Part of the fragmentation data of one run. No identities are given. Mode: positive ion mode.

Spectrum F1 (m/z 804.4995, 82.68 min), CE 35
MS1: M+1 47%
m/z (Th): 789.333,788.277,770.353,752.461,734.662,688.207,687.257,670.424,669.215,652.401,648.342,630.381,629.339,611.300,588.520,586.462,564.980,474.275
I: 7,100,31,29,22,8,8,53,17,53,27,6,5,6,5,4,5,8

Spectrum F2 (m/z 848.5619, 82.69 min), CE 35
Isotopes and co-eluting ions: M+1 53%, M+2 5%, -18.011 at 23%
m/z (Th): 831.212,830.444,828.953,812.517,811.518,810.112,532.173,506.406,373.213,353.175
I: 8,100,7,16,8,4,5,3,3,3

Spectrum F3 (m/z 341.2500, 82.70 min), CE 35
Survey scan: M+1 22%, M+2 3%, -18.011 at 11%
m/z (Th): 323.275,247.273
I: 100,3

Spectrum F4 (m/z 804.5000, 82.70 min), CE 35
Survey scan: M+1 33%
m/z (Th): 787.499,786.452,768.949,768.333,750.388,704.814,686.475,668.533,650.638,646.423,645.580,643.228,628.035,627.179,609.482,586.426,567.682,546.369,545.464,527.665,523.391,463.456
I: 8,61,6,34,24,6,100,91,14,7,12,6,9,7,5,95,6,10,33,5,7,8

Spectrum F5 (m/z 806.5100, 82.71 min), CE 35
m/z (Th): 788.308,776.132,770.549,752.395,751.455,709.951,688.570,687.619,670.411,668.551,658.722,652.174,648.126,630.527,629.545,627.882,622.256,587.476,586.426,547.278,510.465,507.312
I: 100,5,64,18,19,19,19,8,67,6,5,12,16,13,27,5,11,10,4,10,7,4

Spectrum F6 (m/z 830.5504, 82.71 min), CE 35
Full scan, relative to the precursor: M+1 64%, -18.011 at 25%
m/z (Th): 812.517,794.393,776.569,770.713,712.540,672.338,592.727
I: 100,55,22,5,35,76,3

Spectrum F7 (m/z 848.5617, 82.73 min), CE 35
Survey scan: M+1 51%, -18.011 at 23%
m/z (Th): 831.394,830.558,829.851,818.122,812.288,811.397,807.899,747.735,730.391,729.506,689.117,681.425,496.663
I: 10,100,24,3,3,3,6,3,10,12,4,3,4

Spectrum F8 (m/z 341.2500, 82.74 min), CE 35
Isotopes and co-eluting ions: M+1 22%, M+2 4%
m/z (Th): 323.276,247.277
I: 100,5

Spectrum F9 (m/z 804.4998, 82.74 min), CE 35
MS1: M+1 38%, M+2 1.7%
m/z (Th): 786.346,768.471,767.514,750.486,742.878,725.157,707.536,704.397,686.487,668.409,650.411,646.352,645.475,628.572,627.597,586.467,568.419,546.504,545.491,527.424,463.132,431.192
I: 76,54,6,19,5,5,5,8,94,100,12,5,13,6,22,99,6,13,19,9,5,5

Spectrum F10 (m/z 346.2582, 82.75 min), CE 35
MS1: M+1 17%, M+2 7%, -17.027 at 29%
m/z (Th): 329.072,328.286,310.944,310.239,297.047,278.999,275.232,252.932,249.045,241.234,235.222,225.201,223.137,211.052,207.001,190.825,183.203,178.103,176.863,164.985,150.984,109.136
I: 90,83,77,100,21,21,67,29,33,18,16,21,37,38,16,18,33,42,26,22,21,17

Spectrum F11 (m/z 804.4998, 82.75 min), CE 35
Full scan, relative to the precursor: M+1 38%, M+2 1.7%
m/z (Th): 787.436,786.266,769.492,768.481,751.583,726.094,687.471,686.462,669.519,668.424,651.310,646.643,629.499,628.448,627.334,610.410,587.418,586.362,546.420,545.605,527.332,463.091
I: 64,29,29,20,13,8,44,68,100,58,12,18,11,14,9,8,54,46,13,9,13,9

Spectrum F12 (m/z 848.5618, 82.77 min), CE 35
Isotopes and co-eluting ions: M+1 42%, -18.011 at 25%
m/z (Th): 831.180,830.497,829.839,812.203,757.917,730.636,672.505,567.427,375.299,277.085
I: 4,100,18,15,4,8,10,13,9,3

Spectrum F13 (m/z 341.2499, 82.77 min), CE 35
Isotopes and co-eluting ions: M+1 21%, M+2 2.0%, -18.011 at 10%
m/z (Th): 323.259,247.232
I: 100,3

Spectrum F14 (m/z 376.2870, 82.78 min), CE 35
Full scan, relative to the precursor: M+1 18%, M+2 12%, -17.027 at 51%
m/z (Th): 359.088,358.323,357.377,344.811,341.205,330.129,326.852,319.079,311.046,305.303,290.888,285.315,280.951,266.274,264.969,236.889,181.054
I: 52,38,6,3,100,5,13,6,4,3,7,9,4,7,11,5,3

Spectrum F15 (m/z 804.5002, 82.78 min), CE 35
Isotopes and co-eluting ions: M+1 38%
m/z (Th): 787.430,786.441,769.511,726.154,704.080,687.565,686.591,673.808,669.605,668.581,651.581,646.520,628.666,609.608,587.461,586.490,546.508,545.426,527.381,524.404,506.394,490.368
I: 56,42,34,11,11,46,62,8,100,40,16,23,17,9,30,51,12,20,20,8,14,10

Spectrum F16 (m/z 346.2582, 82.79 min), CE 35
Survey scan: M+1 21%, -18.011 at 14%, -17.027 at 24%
m/z (Th): 336.719,329.075,328.070,311.179,297.088,295.037,293.254,279.333,275.235,253.148,251.168,233.233,227.099,219.249,217.022,211.152,209.071,196.924,183.049,181.177,133.015,122.922
I: 9,69,100,13,22,14,47,19,20,11,16,9,24,12,15,21,11,10,9,8,10,11

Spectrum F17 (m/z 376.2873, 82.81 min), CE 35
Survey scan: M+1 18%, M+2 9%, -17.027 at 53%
m/z (Th): 362.085,359.295,358.276,357.041,347.226,345.232,341.384,340.255,333.391,327.173,324.333,323.304,314.665,291.164,273.138,234.104,220.910,218.255,213.076,210.136,161.038,158.870
I: 10,47,25,6,4,11,100,6,4,25,6,6,6,6,5,5,4,4,8,7,11,8

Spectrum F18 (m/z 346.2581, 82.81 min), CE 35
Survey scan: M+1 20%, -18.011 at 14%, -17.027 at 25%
m/z (Th): 329.273,310.768,308.808,305.018,301.002,297.192,293.210,284.134,279.183,269.172,267.012,253.184,251.294,235.148,231.131,216.981,199.226,195.040,172.943,151.153,146.924,109.044
I: 66,100,19,24,21,50,54,16,77,29,14,87,28,28,20,21,19,30,14,18,27,23

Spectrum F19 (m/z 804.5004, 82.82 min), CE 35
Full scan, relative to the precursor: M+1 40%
m/z (Th): 787.375,786.270,769.658,768.888,751.428,705.095,700.507,687.384,686.350,669.606,668.341,650.599,646.552,645.936,633.083,628.585,587.449,586.390,569.210,545.872,545.241,506.447
I: 76,39,28,48,34,9,8,67,24,100,29,13,20,11,10,24,65,42,13,11,12,11

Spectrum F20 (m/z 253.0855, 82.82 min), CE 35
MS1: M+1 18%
m/z (Th): 251.230,238.200,235.194,225.187,217.096,211.232,207.066,200.925,198.982,198.101,197.121,194.841,193.062,185.197,182.889,179.213,168.896,157.059,155.073,151.008,128.991,124.868
I: 8,30,100,27,34,14,15,5,5,5,21,5,4,8,7,8,5,5,14,74,6,4

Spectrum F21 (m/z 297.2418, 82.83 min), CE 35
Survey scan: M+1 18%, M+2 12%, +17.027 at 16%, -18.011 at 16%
m/z (Th): 279.286,255.170,239.123,237.124,197.010
I: 100,4,8,4,5

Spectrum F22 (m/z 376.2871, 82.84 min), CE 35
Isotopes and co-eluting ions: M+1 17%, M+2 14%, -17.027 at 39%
m/z (Th): 359.038,358.051,353.260,349.431,342.398,341.316,340.269,335.218,327.100,315.293,302.101,276.243,273.326,272.336,261.035,243.304,210.070,201.095,200.028,197.080
I: 57,41,6,6,13,100,17,10,44,5,4,3,5,5,3,4,3,9,3,9

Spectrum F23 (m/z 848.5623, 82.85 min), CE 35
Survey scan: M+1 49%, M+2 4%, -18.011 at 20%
m/z (Th): 832.476,831.598,830.483,813.220,800.485,795.742,794.545,791.492,790.016,782.518,775.453,752.314,740.977,731.523,729.241,719.992,563.194,516.866,402.462,379.052,311.140,247.207
I: 35,100,34,22,6,8,8,16,5,7,17,11,10,20,7,9,4,5,4,5,7,11

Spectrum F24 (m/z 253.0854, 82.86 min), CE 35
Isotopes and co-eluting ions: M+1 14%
m/z (Th): 238.216,235.241,228.990,225.255,223.144,211.209,207.183,197.173,196.040,195.147,186.142,157.059,151.998,150.893,147.175,134.829,129.132,119.087,101.993
I: 16,100,7,13,5,16,4,32,4,13,7,10,8,71,3,3,9,4,3

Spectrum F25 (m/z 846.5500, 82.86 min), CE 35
m/z (Th): 828.534,827.706,811.559,810.469,802.576,800.441,792.507,728.339,710.511,689.390,687.668,552.448,377.973
I: 100,13,8,81,3,11,12,54,7,3,4,6,3

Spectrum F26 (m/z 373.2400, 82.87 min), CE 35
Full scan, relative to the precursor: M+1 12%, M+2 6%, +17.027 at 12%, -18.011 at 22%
m/z (Th): 363.906,356.200,355.146,353.719,337.360,335.255,332.221,311.354,295.212,283.312,281.262,279.213,265.276,263.287,261.279,156.873,131.010
I: 5,4,100,4,8,4,3,6,4,8,7,37,18,3,7,7,3

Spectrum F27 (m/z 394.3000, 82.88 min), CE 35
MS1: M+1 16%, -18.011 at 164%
m/z (Th): 376.306,372.098,365.302,358.991,357.832,356.002,347.882,345.114,341.377,323.152,317.283,313.717,282.216,280.008,270.815,257.218,236.104,229.165,226.782,193.866,147.078,142.902
I: 100,24,16,41,14,4,9,11,82,16,3,7,15,5,8,11,16,45,9,20,4,5

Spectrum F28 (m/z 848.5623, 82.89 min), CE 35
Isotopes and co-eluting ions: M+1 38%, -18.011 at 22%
m/z (Th): 839.863,833.780,832.278,831.668,830.734,813.222,812.485,805.570,803.393,777.397,728.265,716.815,712.861,709.479,690.219,682.784,680.382,639.119,575.636,499.447,483.471,386.088
I: 15,23,46,100,63,31,22,15,8,17,19,60,15,10,10,10,9,23,9,15,15,22

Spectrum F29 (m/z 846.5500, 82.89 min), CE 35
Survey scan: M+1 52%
m/z (Th): 829.539,828.480,827.472,810.605,792.413,728.453,529.523
I: 3,100,5,52,12,42,3

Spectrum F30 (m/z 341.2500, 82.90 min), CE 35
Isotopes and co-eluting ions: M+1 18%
m/z (Th): 325.238,307.264
I: 100,6

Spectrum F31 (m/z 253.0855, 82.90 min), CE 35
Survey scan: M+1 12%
m/z (Th): 238.120,235.115,232.052,225.189,217.207,211.901,211.118,207.258,203.221,197.039,195.086,193.166,191.217,183.113,177.196,155.012,152.052,150.941,134.988,133.070,128.990,122.957
I: 16,100,14,62,28,8,8,9,7,12,7,12,7,7,9,9,10,98,10,7,13,7

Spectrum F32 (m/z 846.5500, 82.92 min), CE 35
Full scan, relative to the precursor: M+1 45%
m/z (Th): 829.543,828.574,810.462,800.400,792.556,728.468,725.011,708.722,685.411,674.171,393.464
I: 10,100,61,5,7,81,6,4,3,5,4

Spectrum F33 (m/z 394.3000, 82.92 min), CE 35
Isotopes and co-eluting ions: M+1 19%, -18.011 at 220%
m/z (Th): 376.422,359.105,353.293,349.233,344.816,341.314,335.290,327.014,323.222,279.270,271.182,265.017,256.859,243.103,240.000,229.247,197.221,192.847,171.013,167.063,123.142,114.870
I: 100,32,31,8,46,74,20,20,36,20,12,18,32,8,7,23,14,14,13,12,8,29

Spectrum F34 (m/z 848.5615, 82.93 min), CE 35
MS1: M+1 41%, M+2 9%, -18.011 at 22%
m/z (Th): 834.099,832.384,831.454,830.513,828.705,818.573,813.683,812.648,811.879,803.522,775.105,773.383,749.523,730.981,729.125,713.540,673.534,640.612,617.121,595.950,594.480,570.571
I: 10,36,100,80,19,7,17,16,13,10,18,8,14,20,12,12,12,20,11,8,13,11

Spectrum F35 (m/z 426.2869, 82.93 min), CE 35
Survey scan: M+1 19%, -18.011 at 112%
m/z (Th): 411.252,409.040,408.178,407.378,396.297,395.304,391.797,389.261,385.086,366.282,358.920,357.439,349.006,332.147,328.308,327.387,297.017,295.355,263.032,196.942,153.123,124.015
I: 5,16,100,32,13,16,8,9,15,7,18,9,10,10,14,7,6,10,12,6,6,7

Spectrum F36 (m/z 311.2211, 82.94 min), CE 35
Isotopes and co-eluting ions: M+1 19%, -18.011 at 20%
m/z (Th): 293.131,275.281,269.167,265.213,253.055,251.163,211.147,199.138
I: 100,12,3,5,5,4,3,3

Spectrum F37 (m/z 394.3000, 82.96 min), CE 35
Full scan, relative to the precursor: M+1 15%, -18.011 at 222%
m/z (Th): 377.162,376.140,363.322,362.660,357.381,353.118,350.406,348.241,344.871,341.300,328.786,294.189,285.213,271.257,240.166,231.056,229.252,228.258,209.073,198.839,148.932,137.135
I: 24,54,6,12,12,7,9,4,5,100,3,4,6,20,3,9,8,6,10,4,8,6

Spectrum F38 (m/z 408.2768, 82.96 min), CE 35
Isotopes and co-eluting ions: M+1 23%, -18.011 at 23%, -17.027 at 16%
m/z (Th): 391.193,390.304,385.930,372.936,369.932,359.118,341.340,326.728,323.066,299.203,284.851,272.195,265.032,260.760,241.096,211.080,184.111,179.833,173.043,169.014,151.132,143.094
I: 49,100,6,50,16,20,31,6,9,16,7,10,12,6,7,8,5,7,4,8,5,4

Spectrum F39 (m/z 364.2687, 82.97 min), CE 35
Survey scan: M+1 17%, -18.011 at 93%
m/z (Th): 347.168,346.159,337.368,336.271,333.311,328.920,314.781,304.221,298.860,277.251,265.306,263.164,240.801,237.291,235.169,229.180,216.135,185.053,183.162,153.149,136.905,134.997
I: 10,100,17,13,18,14,9,7,12,18,20,10,19,7,19,17,10,25,7,11,10,9

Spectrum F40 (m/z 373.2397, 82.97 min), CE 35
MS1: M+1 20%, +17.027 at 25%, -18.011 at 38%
m/z (Th): 355.274,337.281,327.124,310.792,281.289,279.235,265.217,190.896,187.193,169.209,146.880,124.915,119.070
I: 100,8,9,5,9,65,15,4,4,4,4,4,3

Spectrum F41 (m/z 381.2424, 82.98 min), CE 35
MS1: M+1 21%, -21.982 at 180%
m/z (Th): 371.901,363.362,362.747,345.220,340.034,321.297,267.211,257.258,122.905
I: 6,100,4,4,6,4,4,3,5

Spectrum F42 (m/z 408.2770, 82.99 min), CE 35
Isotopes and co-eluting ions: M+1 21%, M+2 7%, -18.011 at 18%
m/z (Th): 391.168,390.432,376.681,373.393,367.251,362.229,359.345,348.135,341.229,323.299,310.323,303.242,297.030,289.166,287.273,279.247,269.304,265.212,263.316,241.210,169.054,158.909
I: 39,100,9,9,8,23,9,8,77,17,9,9,9,7,15,9,13,23,8,7,10,7

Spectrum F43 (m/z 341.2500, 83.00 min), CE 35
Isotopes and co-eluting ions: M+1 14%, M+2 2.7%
m/z (Th): 325.271,307.333
I: 100,5

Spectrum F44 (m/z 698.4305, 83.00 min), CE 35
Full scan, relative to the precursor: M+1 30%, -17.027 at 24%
m/z (Th): 682.864,680.658,679.831,667.578,666.216,663.327,657.447,635.533,631.150,625.672,609.528,600.160,572.367,557.161,521.466,518.829,518.098,475.188,438.416,360.035,357.256,339.306
I: 41,34,100,55,21,10,24,19,8,21,29,42,29,14,24,20,65,14,10,17,83,13

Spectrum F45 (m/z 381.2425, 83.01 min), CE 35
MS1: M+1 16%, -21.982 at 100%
m/z (Th): 363.381,361.439,321.376,265.267,205.210
I: 100,4,5,5,3

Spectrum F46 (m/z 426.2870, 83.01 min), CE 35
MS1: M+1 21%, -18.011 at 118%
m/z (Th): 411.247,409.293,408.119,395.810,390.311,380.331,371.704,365.319,354.271,353.197,339.146,322.153,315.211,302.061,283.246,273.311,268.017,186.995,177.102,172.909,163.163,125.087
I: 15,14,100,24,8,13,4,4,9,16,9,6,6,5,5,4,7,4,10,6,11,4

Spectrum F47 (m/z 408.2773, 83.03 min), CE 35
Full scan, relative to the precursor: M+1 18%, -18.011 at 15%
m/z (Th): 398.809,391.308,390.474,389.740,373.225,372.316,363.043,359.047,355.419,341.403,323.216,314.314,313.381,287.096,281.266,273.253,259.183,257.054,251.181,241.173,226.983,209.238
I: 12,17,100,21,25,48,12,26,22,84,40,11,22,24,14,16,9,12,9,18,12,10

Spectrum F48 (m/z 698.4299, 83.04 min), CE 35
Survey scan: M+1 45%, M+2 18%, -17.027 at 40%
m/z (Th): 681.303,680.044,679.181,663.263,653.453,645.258,638.465,626.559,618.503,549.399,518.618,487.172,465.447,445.220,437.331,422.231,363.256,357.264,339.224,320.313,238.852,199.151
I: 23,100,32,15,29,26,15,11,11,36,13,10,15,20,11,29,15,23,13,32,29,10

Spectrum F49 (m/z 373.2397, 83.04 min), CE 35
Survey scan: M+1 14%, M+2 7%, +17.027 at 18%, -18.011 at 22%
m/z (Th): 355.289,337.185,303.037,283.699,281.225,279.284,265.267,211.036,207.178,196.815,193.208,187.153,175.172,172.931,161.141,142.938
I: 100,8,5,5,12,46,19,5,7,3,3,3,12,13,5,4

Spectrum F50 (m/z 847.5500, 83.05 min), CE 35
m/z (Th): 829.544,828.478,818.857,812.126,811.458,810.423,793.638,792.849,783.483,775.796,729.608,728.432,690.578,688.684,650.759
I: 100,94,3,8,76,25,3,11,7,4,58,46,3,9,7

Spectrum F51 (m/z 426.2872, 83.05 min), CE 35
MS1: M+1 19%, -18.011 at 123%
m/z (Th): 417.210,409.363,408.320,386.090,381.964,377.249,372.422,368.345,366.318,359.425,350.381,349.046,339.295,332.076,327.129,325.168,323.360,298.178,281.336,244.235,236.193,157.100
I: 9,18,100,8,9,33,9,15,7,7,17,9,11,21,11,10,6,28,18,10,9,15

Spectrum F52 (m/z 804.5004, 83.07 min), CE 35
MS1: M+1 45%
m/z (Th): 788.418,787.468,770.435,769.294,752.492,751.765,688.236,670.507,669.842,652.464,648.443,647.586,630.316,629.566,612.528,587.285,547.507
I: 100,5,79,5,20,4,17,60,8,22,26,15,24,17,8,8,4

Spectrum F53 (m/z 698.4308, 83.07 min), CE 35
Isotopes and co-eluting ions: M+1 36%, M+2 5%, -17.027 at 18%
m/z (Th): 680.646,679.475,674.380,668.000,600.783,591.881,580.989,517.984,510.652,489.482,467.118,453.251,443.469,412.739,357.062,265.063
I: 85,24,9,30,27,30,10,40,19,35,14,14,14,40,100,34

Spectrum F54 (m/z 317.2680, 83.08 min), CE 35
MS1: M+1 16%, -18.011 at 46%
m/z (Th): 307.707,299.118,296.984,290.042,280.834,271.141,267.877,253.192,243.195,241.211,239.163,221.837,218.862,216.976,207.116,189.049,179.110,166.011,151.027
I: 28,100,34,8,9,3,4,8,7,8,4,11,11,5,5,6,16,5,13

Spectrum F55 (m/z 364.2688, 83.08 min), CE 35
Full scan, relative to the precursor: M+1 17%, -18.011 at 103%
m/z (Th): 355.706,349.299,347.220,346.340,329.040,315.299,311.956,304.901,304.275,290.197,286.943,237.186,223.056,211.078,173.074,154.949,153.060,148.817,138.859,136.999,127.133,121.019
I: 57,46,83,100,29,42,21,24,20,24,27,49,21,36,21,22,54,22,37,21,57,34

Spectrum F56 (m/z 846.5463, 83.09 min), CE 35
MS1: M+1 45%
m/z (Th): 830.600,829.682,828.671,827.933,815.374,811.596,810.479,806.180,793.638,792.884,744.492,729.520,728.457,689.468,688.449,607.314,539.130,379.291
I: 7,100,99,10,6,80,71,4,4,7,4,98,69,24,16,7,4,3

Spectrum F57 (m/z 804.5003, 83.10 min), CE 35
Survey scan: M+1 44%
m/z (Th): 787.282,786.305,768.454,750.528,743.292,732.560,704.270,686.453,685.194,672.182,668.594,667.913,650.423,646.145,645.111,628.598,627.452,586.486,546.364,545.567,529.999,509.621
I: 22,100,68,36,8,3,8,24,3,6,21,4,10,12,9,8,12,41,7,10,4,4

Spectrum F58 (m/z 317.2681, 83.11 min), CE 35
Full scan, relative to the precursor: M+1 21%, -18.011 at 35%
m/z (Th): 299.175,289.093,280.229,271.082,245.237,223.173,199.032
I: 100,15,13,18,8,7,9

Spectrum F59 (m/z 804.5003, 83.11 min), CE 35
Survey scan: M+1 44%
m/z (Th): 788.531,787.770,787.020,779.004,770.581,769.952,752.482,742.514,727.421,709.574,688.340,670.467,652.650,648.273,647.592,646.293,630.606,629.667,611.420,588.601,587.258,529.830
I: 100,6,8,6,85,44,54,6,13,16,23,71,12,46,29,7,56,20,9,6,7,5

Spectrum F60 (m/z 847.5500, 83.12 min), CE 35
m/z (Th): 829.602,828.484,812.105,811.245,801.285,793.433,788.898,787.038,729.334,728.420,689.543,688.216,594.322,379.269,332.770,304.785
I: 93,45,8,100,5,9,5,7,46,68,8,23,4,7,6,6

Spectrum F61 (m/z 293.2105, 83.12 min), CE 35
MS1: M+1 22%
m/z (Th): 275.170,257.167,247.191,235.141,229.200,223.178,205.010,171.088,164.993,163.047,153.074,149.047
I: 100,11,3,4,5,51,8,3,6,8,3,3

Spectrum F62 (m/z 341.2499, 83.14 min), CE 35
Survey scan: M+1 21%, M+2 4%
m/z (Th): 323.248,247.203
I: 100,4

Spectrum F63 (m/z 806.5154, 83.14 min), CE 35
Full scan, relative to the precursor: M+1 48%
m/z (Th): 788.427,770.299,752.428,709.401,688.259,670.625,669.886,665.483,652.571,648.260,647.614,630.612,629.684,628.448,612.379,547.437,507.128,489.386,417.037
I: 100,65,21,14,15,51,7,3,7,30,9,38,17,5,10,4,4,3,4

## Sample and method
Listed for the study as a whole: food metagenome, blank sample
Instrument: LTQ-FT (Thermo Fisher Scientific)
Sample: organism: food metagenome; food: Tofu
Dataset: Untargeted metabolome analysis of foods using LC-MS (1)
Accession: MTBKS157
